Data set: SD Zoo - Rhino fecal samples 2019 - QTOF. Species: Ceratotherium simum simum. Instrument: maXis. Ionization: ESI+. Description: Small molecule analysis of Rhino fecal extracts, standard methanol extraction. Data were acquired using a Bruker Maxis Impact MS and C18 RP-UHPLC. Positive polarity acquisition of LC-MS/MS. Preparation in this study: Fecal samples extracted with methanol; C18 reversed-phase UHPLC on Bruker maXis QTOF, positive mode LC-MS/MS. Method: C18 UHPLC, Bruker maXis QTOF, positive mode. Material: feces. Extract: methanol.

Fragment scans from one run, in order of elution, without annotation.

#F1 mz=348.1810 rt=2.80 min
348.181 (100)
273.137 (10)
272.127 (13)
267.099 (12)
256.136 (12)
253.085 (6)
229.109 (10)
136.059 (6)
123.040 (6)
84.081 (8)

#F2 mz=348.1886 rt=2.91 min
346.171 (43)
294.175 (47)
288.181 (41)
272.130 (71)
270.170 (83)
252.159 (100)
241.100 (49)
184.135 (52)
149.096 (55)
138.054 (75)

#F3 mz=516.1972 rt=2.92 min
514.279 (12)
454.204 (7)
339.096 (24)
315.129 (6)
314.120 (30)
313.118 (100)
295.106 (19)
270.113 (6)
229.053 (6)
166.089 (5)

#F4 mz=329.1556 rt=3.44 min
294.242 (12)
293.080 (10)
265.087 (24)
248.077 (15)
247.075 (100)
237.091 (20)
219.080 (10)
145.066 (10)
123.043 (30)
107.048 (11)

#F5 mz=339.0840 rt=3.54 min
339.083 (3)
182.081 (13)
165.074 (9)
164.071 (100)
152.070 (3)
149.094 (3)
145.064 (3)
137.077 (3)
136.076 (34)
124.075 (9)

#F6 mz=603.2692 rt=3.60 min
433.178 (6)
416.168 (28)
415.164 (100)
281.089 (4)
264.084 (6)
263.080 (54)
246.076 (3)
245.069 (43)
228.060 (3)
227.058 (24)

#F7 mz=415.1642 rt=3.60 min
415.161 (5)
413.248 (7)
265.085 (4)
264.085 (6)
263.080 (74)
246.074 (10)
245.070 (100)
227.060 (62)
209.049 (18)
107.048 (5)

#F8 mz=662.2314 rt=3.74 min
314.111 (2)
313.107 (11)
297.103 (3)
296.100 (18)
295.096 (100)
285.112 (3)
268.105 (4)
267.102 (22)
253.086 (2)
249.092 (3)

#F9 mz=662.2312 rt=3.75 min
314.111 (2)
313.108 (11)
297.105 (2)
296.100 (18)
295.096 (100)
285.114 (4)
268.105 (4)
267.102 (22)
253.087 (2)
249.091 (4)

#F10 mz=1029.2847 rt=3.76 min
703.171 (3)
702.179 (4)
701.178 (11)
700.175 (40)
699.175 (87)
388.080 (20)
387.074 (100)
375.084 (7)
370.068 (5)
369.066 (31)

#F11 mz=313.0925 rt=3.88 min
311.081 (17)
245.103 (11)
218.022 (9)
157.078 (8)
156.076 (100)
156.011 (35)
155.069 (8)
154.061 (9)
108.044 (35)
92.050 (10)

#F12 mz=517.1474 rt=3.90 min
517.147 (100)
515.268 (7)
514.329 (6)
501.111 (5)
473.155 (15)
425.134 (6)
333.066 (20)
241.086 (16)
214.095 (8)
213.091 (36)

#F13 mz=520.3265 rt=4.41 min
520.326 (100)
518.309 (6)
420.270 (5)
402.266 (5)
348.199 (3)
291.117 (3)
251.126 (3)
249.156 (3)
140.144 (3)
114.090 (3)

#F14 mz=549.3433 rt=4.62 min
549.343 (29)
426.272 (5)
425.267 (19)
424.259 (11)
301.187 (15)
300.184 (100)
299.176 (46)

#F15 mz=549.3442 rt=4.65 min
549.343 (32)
547.348 (3)
426.271 (9)
425.266 (26)
424.261 (10)
302.189 (3)
301.186 (20)
300.183 (100)
299.176 (51)
126.090 (2)

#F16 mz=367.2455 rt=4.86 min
367.247 (100)
365.195 (4)
352.248 (6)
303.186 (4)
275.199 (5)
237.111 (5)
133.099 (10)
123.042 (4)
121.102 (5)
109.102 (4)

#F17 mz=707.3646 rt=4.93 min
707.367 (100)
595.351 (6)
583.286 (12)
582.284 (25)
564.289 (7)
457.200 (16)
440.194 (6)
439.194 (7)
379.168 (5)
290.097 (8)

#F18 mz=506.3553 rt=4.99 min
506.353 (100)
504.333 (68)
503.315 (5)
487.328 (8)
486.325 (18)
473.324 (5)
404.286 (5)
386.269 (6)
199.084 (6)
95.085 (5)

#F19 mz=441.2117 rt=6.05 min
300.263 (22)
299.259 (100)
269.274 (8)
268.263 (14)
243.231 (6)
181.084 (10)
135.120 (5)
123.042 (10)
98.983 (7)
81.072 (6)

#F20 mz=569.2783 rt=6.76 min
569.275 (100)
567.320 (5)
498.303 (7)
495.251 (5)
311.147 (7)
269.135 (10)
189.129 (7)
181.084 (6)
147.119 (6)
123.043 (13)

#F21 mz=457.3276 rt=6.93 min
457.328 (100)
455.225 (4)
271.122 (3)
151.074 (3)
149.129 (5)
149.094 (4)
145.100 (4)
121.065 (3)

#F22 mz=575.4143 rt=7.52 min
575.414 (100)
573.297 (6)
535.269 (15)
457.271 (6)
330.152 (6)
269.136 (8)
237.110 (10)
195.103 (11)
177.089 (6)
123.040 (9)

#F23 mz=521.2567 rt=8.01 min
521.255 (100)
519.262 (33)
493.266 (3)
463.244 (3)
462.243 (5)
461.234 (1)
450.279 (1)
449.272 (3)
448.225 (1)
433.203 (1)

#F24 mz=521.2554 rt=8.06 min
521.256 (100)
519.262 (11)
494.271 (1)
493.259 (3)
463.248 (3)
462.243 (5)
450.272 (1)
449.271 (3)
448.222 (1)
434.242 (1)

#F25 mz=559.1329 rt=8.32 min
559.131 (100)
311.176 (4)
281.135 (4)
255.121 (4)
237.114 (3)
223.097 (5)
211.097 (4)
209.079 (4)
197.077 (6)
181.085 (5)

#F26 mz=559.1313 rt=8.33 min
559.131 (100)
301.214 (8)
295.150 (5)
293.133 (5)
237.110 (6)
225.063 (6)
209.081 (5)
195.100 (5)
151.072 (6)
123.041 (9)

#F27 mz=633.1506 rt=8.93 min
633.149 (100)
631.337 (8)
329.152 (9)
311.145 (8)
295.155 (8)
237.109 (10)
223.092 (6)
195.105 (6)
137.059 (8)
123.042 (13)

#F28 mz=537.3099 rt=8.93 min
537.309 (100)
535.271 (26)
351.180 (10)
282.280 (10)
251.130 (8)
237.112 (13)
193.082 (14)
184.887 (8)
179.066 (9)
123.040 (11)

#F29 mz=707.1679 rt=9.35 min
707.168 (100)
369.191 (3)
357.068 (6)
355.069 (4)
323.151 (6)
251.127 (4)
181.081 (6)
179.068 (4)
137.058 (5)
123.043 (5)

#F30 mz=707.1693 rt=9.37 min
707.170 (100)
431.088 (2)
357.064 (5)
353.155 (2)
351.177 (2)
311.146 (3)
237.110 (2)
224.065 (3)
223.068 (3)
197.079 (3)

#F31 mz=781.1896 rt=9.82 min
781.190 (100)
361.025 (3)
357.070 (5)
356.072 (5)
355.075 (3)
311.154 (3)
299.063 (3)
293.176 (3)
237.108 (4)
181.084 (5)

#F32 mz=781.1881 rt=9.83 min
781.189 (100)
779.384 (2)
357.067 (5)
356.072 (2)
355.066 (4)
237.113 (3)
225.045 (3)
181.085 (3)
137.057 (4)
123.041 (3)

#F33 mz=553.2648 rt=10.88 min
551.633 (35)
550.630 (100)
295.154 (18)
251.125 (11)
237.110 (17)
235.132 (11)
209.079 (19)
197.077 (10)
181.085 (16)
123.041 (13)

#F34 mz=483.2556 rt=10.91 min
483.255 (35)
481.275 (33)
481.242 (32)
295.154 (39)
237.110 (100)
209.078 (30)
195.098 (40)
181.085 (50)
179.066 (38)
123.042 (48)

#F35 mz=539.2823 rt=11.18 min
537.261 (19)
299.306 (30)
295.151 (28)
283.282 (27)
282.280 (100)
281.296 (15)
237.109 (23)
195.100 (16)
181.084 (23)
123.041 (23)

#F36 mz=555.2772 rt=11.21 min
552.632 (35)
309.134 (36)
295.151 (51)
237.110 (100)
235.131 (37)
209.078 (44)
195.099 (49)
181.082 (55)
137.057 (40)
123.042 (64)

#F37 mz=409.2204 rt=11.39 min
409.216 (45)
407.211 (27)
351.177 (47)
295.151 (25)
237.111 (100)
223.094 (31)
195.100 (26)
179.106 (28)
179.067 (79)
123.040 (32)

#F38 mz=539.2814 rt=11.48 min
299.307 (21)
295.152 (23)
283.284 (21)
282.280 (100)
237.110 (40)
195.100 (20)
193.082 (26)
181.084 (20)
179.067 (21)
123.042 (27)

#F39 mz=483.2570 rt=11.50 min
483.257 (34)
481.243 (34)
295.151 (46)
237.111 (100)
235.130 (37)
223.096 (37)
195.100 (48)
181.085 (31)
179.068 (47)
123.043 (48)

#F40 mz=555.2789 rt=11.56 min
553.299 (48)
295.152 (59)
251.125 (50)
237.110 (100)
197.080 (47)
193.084 (45)
181.085 (44)
179.068 (47)
137.057 (44)
123.042 (72)
